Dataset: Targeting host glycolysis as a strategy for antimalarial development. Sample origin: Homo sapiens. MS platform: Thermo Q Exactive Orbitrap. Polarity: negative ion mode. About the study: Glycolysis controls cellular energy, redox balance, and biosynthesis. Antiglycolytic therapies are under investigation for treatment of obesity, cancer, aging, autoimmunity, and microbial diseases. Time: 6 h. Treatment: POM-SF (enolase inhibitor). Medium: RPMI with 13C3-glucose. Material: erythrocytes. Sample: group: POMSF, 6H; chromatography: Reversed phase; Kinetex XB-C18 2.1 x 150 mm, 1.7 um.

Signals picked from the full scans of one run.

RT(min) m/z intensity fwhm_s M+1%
0.70 124.002 6.0e3 9 -
0.72 211.133 7.8e3 21 -
0.72 219.175 7.7e3 36 -
0.72 209.056 7.4e3 7 -
0.72 120.029 7.4e3 7 -
0.74 434.265 7.7e3 36 -
0.74 111.007 7.7e3 37 -
0.74 183.004 6.6e3 9 -
0.74 74.031 6.4e3 20 -
0.74 264.160 6.1e3 16 -
0.76 240.081 7.7e3 5 -
0.76 61.988 7.5e3 8 -
0.76 208.072 6.0e3 12 -
0.77 237.062 7.2e3 9 -
0.77 94.039 6.2e3 5 -
0.78 143.008 7.8e3 43 -
0.78 210.930 7.5e3 9 -
0.78 175.961 7.3e3 10 -
0.78 102.062 7.1e3 24 -
0.78 131.008 7.0e3 13 -
0.78 175.995 6.7e3 19 -
0.78 184.035 6.7e3 10 -
0.78 191.073 6.6e3 21 -
0.78 101.006 6.6e3 9 -
0.79 192.077 8.1e3 9 -
0.79 188.030 7.8e3 10 -
0.79 89.924 7.5e3 23 -
0.79 209.067 7.0e3 11 -
0.79 90.922 6.6e3 17 -
0.81 162.099 7.5e3 12 -
0.81 207.967 7.4e3 17 -
0.81 80.000 7.3e3 30 -
0.81 200.173 6.9e3 19 -
0.83 73.039 8.1e3 21 -
0.83 159.014 6.4e3 10 -
0.85 183.040 6.9e3 23 -
0.85 159.065 6.9e3 9 -
0.85 123.044 6.7e3 24 -
0.86 83.049 7.2e3 16 -
0.87 118.931 7.7e3 41 -
